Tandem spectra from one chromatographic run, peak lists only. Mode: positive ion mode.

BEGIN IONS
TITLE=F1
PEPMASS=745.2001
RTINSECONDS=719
737.5060 379
726.5057 369
726.1729 663
725.8369 999
725.5038 998
679.4655 378
621.4214 275
554.3757 263
525.3549 308
505.3377 264
496.3352 450
467.3110 457
447.2965 415
438.2912 538
409.2709 360
389.2541 314
380.2498 277
117.0963 280
END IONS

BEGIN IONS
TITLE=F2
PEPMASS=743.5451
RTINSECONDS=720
741.1813 279
740.8470 531
740.5093 999
740.1788 583
737.5079 369
726.1705 340
725.8383 705
725.5040 799
679.4680 270
621.4232 357
554.3776 333
525.3538 318
496.3337 329
467.3146 459
447.2941 470
438.2935 389
409.2709 413
117.0962 297
END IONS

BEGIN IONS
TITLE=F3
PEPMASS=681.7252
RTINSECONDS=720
679.4575 697
678.4496 999
678.2122 733
666.2036 574
664.4361 597
591.4022 527
548.3582 697
526.3409 715
497.8242 524
461.2988 553
439.2816 639
425.2724 577
417.2675 780
410.2552 522
381.2353 540
175.1367 600
133.0924 692
117.0939 527
END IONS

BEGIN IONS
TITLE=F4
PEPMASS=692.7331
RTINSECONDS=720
598.4043 711
584.3925 558
562.3702 512
554.3724 510
518.3405 594
511.8460 508
496.3282 563
490.3170 529
482.3168 630
475.3111 561
453.2961 661
446.2884 522
438.2928 999
433.2731 541
424.2702 510
233.1802 613
177.1192 539
117.0974 640
END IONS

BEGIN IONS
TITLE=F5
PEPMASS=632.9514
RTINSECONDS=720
631.4033 561
583.3984 305
577.3807 449
547.3683 337
525.3549 557
519.3413 346
496.3332 400
490.3164 284
489.3259 301
467.3113 483
461.2928 268
438.7968 366
438.2938 326
431.2834 304
409.2689 305
402.2556 268
226.9558 999
158.9683 642
END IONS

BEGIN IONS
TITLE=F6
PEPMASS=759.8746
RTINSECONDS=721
723.4893 543
679.4607 593
621.4224 533
547.3640 676
518.3452 716
496.3346 747
489.8280 546
489.3250 840
467.3124 784
460.3040 861
438.7952 531
438.2904 999
433.2803 579
431.2835 703
409.2697 611
402.2616 803
389.2539 601
117.0954 570
END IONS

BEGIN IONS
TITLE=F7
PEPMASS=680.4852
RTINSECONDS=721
678.4573 601
678.4215 434
678.1966 413
677.9565 696
677.4639 999
677.4091 970
677.2108 376
676.9657 304
606.4037 336
584.3878 291
577.3819 414
533.3511 307
483.3120 281
453.2995 319
446.2865 332
409.2703 281
175.1378 289
133.0907 301
END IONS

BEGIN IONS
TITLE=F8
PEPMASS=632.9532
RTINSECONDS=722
631.4064 628
583.8997 442
548.3586 342
525.8571 463
525.3515 444
519.8414 435
505.3377 371
496.3301 515
490.3120 430
467.3209 356
461.2960 401
438.2936 421
432.2712 373
409.7739 421
409.2707 389
380.2467 390
226.9550 999
158.9681 658
END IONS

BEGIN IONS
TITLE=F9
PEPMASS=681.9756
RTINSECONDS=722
680.4703 743
679.4643 736
678.4203 649
577.3793 616
570.3716 719
562.3716 836
540.3566 951
533.3560 596
497.3299 628
490.3126 738
482.3155 646
475.3153 904
446.2926 626
424.2747 631
417.2690 999
388.2504 616
133.0906 738
117.0962 816
END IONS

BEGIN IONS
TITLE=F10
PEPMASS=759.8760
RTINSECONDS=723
723.4904 607
679.4644 656
621.4236 584
525.3535 630
518.3447 788
496.3338 577
491.3232 612
489.3275 877
467.3125 862
460.8070 590
460.3024 885
447.2943 837
438.2909 811
433.2797 588
431.2831 858
409.2701 793
402.2643 999
117.0959 826
END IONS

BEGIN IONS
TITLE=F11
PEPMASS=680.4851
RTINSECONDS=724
680.4855 340
678.4158 422
677.9562 315
677.4590 504
677.4127 999
677.2119 359
599.3900 277
541.3685 275
489.3235 343
475.3098 338
454.2948 272
424.2732 377
396.2422 276
388.2444 299
177.1177 287
175.1374 349
133.0912 277
117.0956 454
END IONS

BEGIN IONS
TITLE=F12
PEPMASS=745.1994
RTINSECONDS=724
737.5048 753
679.4626 701
621.4205 599
563.3786 546
554.3752 509
525.3544 763
505.3372 612
496.8344 467
496.3332 999
467.8138 519
467.3124 968
447.2953 805
438.7935 458
438.2909 995
409.2706 896
389.2538 586
380.2498 602
117.0954 564
END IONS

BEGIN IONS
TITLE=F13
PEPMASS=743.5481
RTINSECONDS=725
740.5057 446
737.5048 750
679.4636 740
621.4212 561
563.3782 582
554.3745 411
525.3538 591
505.3352 656
496.3336 868
467.3131 999
447.2962 774
438.7932 428
438.2914 893
409.2693 739
389.2528 560
380.2498 534
175.1369 393
117.0957 552
END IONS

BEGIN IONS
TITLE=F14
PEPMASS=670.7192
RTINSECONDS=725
667.7961 643
667.4565 999
667.2079 910
584.3859 654
540.3587 708
533.3530 610
526.3470 767
525.3558 619
519.3354 725
504.8370 598
490.3147 643
489.3206 605
461.2966 763
453.2984 612
410.2614 772
402.2610 832
175.1372 603
117.0954 894
END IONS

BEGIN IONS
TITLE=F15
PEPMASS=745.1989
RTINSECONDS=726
737.5006 792
679.4593 685
621.4192 515
563.3742 464
554.3733 508
525.3520 682
505.3351 623
496.8317 479
496.3304 889
467.8118 501
467.3096 975
447.2936 740
438.7924 435
438.2897 999
409.2686 886
389.2534 561
380.2478 551
117.0952 526
END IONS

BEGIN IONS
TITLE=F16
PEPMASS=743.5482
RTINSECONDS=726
737.5015 836
679.4605 697
621.4167 688
563.3753 602
554.3715 539
525.3519 660
505.3358 670
496.3311 778
467.8133 522
467.3103 999
447.2946 735
438.7925 434
438.2899 937
409.2697 736
389.2527 604
380.2487 479
175.1365 464
117.0952 558
END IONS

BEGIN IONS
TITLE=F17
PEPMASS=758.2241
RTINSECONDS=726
737.5026 789
679.4576 688
621.4186 693
554.3724 618
518.3445 731
496.3293 778
489.3238 859
467.3095 797
460.3034 836
447.2939 807
438.2879 804
433.2765 648
431.2826 825
409.2691 850
380.2492 601
175.1366 946
157.1252 618
117.0957 999
END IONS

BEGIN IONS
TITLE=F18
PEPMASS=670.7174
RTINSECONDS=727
667.4448 667
667.1963 999
577.8763 558
569.3748 855
555.3627 634
540.3623 695
511.3339 717
504.3321 697
496.3369 599
468.3017 776
447.2803 665
446.2881 778
417.2641 693
388.2455 634
233.1748 553
175.1362 632
133.0884 564
117.0956 842
END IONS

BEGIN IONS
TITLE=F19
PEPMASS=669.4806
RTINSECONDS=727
667.4502 365
667.1947 228
666.9583 295
666.7026 487
666.4576 999
666.2056 749
665.9546 477
642.4308 138
569.3800 140
511.3298 177
504.3292 173
475.3072 176
439.2804 152
417.2648 136
405.2455 155
388.2459 164
226.9530 196
175.1360 137
END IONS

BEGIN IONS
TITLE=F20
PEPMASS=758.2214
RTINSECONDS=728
737.4983 597
723.4833 606
679.4563 691
525.3513 655
518.3401 676
496.3306 698
489.3239 959
467.3103 790
460.3032 875
447.2916 749
438.2875 771
433.2774 697
431.2824 980
402.2593 646
389.2514 592
373.2390 634
175.1358 707
117.0957 999
END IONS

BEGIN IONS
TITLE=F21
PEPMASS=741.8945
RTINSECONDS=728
737.5007 765
679.4586 663
621.4175 530
563.3749 483
554.3733 624
525.3521 705
505.3356 576
496.8318 436
496.3300 780
467.8106 534
467.3094 999
447.2936 656
438.7912 456
438.2897 889
409.2689 783
389.2520 562
380.2473 519
117.0954 508
END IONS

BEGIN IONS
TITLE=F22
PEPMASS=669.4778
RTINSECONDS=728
667.4402 304
667.1985 217
666.9580 333
666.7054 569
666.4587 881
666.2086 999
665.9550 386
555.3618 150
548.3521 146
525.8550 170
525.3422 134
482.3162 153
453.2960 138
446.2859 180
438.2868 176
226.9542 202
175.1348 139
117.0956 181
END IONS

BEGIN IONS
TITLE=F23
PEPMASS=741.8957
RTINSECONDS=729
737.5028 801
679.4633 612
621.4199 551
563.3780 491
554.3727 532
525.3521 678
505.3364 626
496.3317 891
467.8132 587
467.3104 976
447.2946 732
438.7936 454
438.2895 999
409.2691 837
389.2534 548
380.2486 638
175.1370 448
117.0952 543
END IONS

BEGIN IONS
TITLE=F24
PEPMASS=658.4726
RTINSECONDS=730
656.4426 999
656.1879 432
655.9427 688
598.3885 436
584.3883 664
540.3547 473
511.3369 424
504.3327 408
496.3378 440
482.3162 571
475.3097 521
468.3044 424
446.2849 563
424.2751 619
409.2659 613
395.2539 416
175.1395 487
117.0942 410
END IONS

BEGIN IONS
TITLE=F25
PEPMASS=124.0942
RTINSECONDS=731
124.0915 999
122.0996 306
121.0899 53
120.0853 55
107.0742 108
106.0698 181
83.0653 321
END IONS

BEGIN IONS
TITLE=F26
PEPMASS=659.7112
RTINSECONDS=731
656.4356 999
613.4083 709
598.3976 656
591.3886 627
569.3756 583
562.3701 621
540.3596 901
496.3304 785
482.3142 716
468.3092 602
467.3112 832
453.2936 577
446.2815 662
438.2852 807
417.2692 574
410.2608 656
389.2598 671
226.9563 753
END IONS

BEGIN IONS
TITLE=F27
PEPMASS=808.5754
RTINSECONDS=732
795.5461 627
760.1870 549
759.8634 674
621.4177 568
562.3724 687
533.3510 694
505.3324 585
504.3257 728
496.3325 726
475.3086 782
467.3125 622
446.2839 626
438.2898 588
409.2708 669
175.1364 606
157.1256 565
117.0959 999
99.0854 696
END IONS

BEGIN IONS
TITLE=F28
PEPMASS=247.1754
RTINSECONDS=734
165.1182 105
148.0909 207
124.0914 999
107.0649 84
END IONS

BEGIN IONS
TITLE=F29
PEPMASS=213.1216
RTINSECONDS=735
173.1000 999
172.0891 465
146.0891 531
132.0706 326
131.0649 302
END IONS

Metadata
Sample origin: Mus musculus
MS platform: impact
Preparation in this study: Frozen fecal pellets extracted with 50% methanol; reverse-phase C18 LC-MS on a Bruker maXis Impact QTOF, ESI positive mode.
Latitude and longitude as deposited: 32.84 N, 117.26 W
Extract: 50% methanol
Time: day 90 post-infection
Material: feces
Method: LC-MS C18 positive ESI, maXis Impact
Treatment: uninfected control
Health: healthy
Infection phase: post
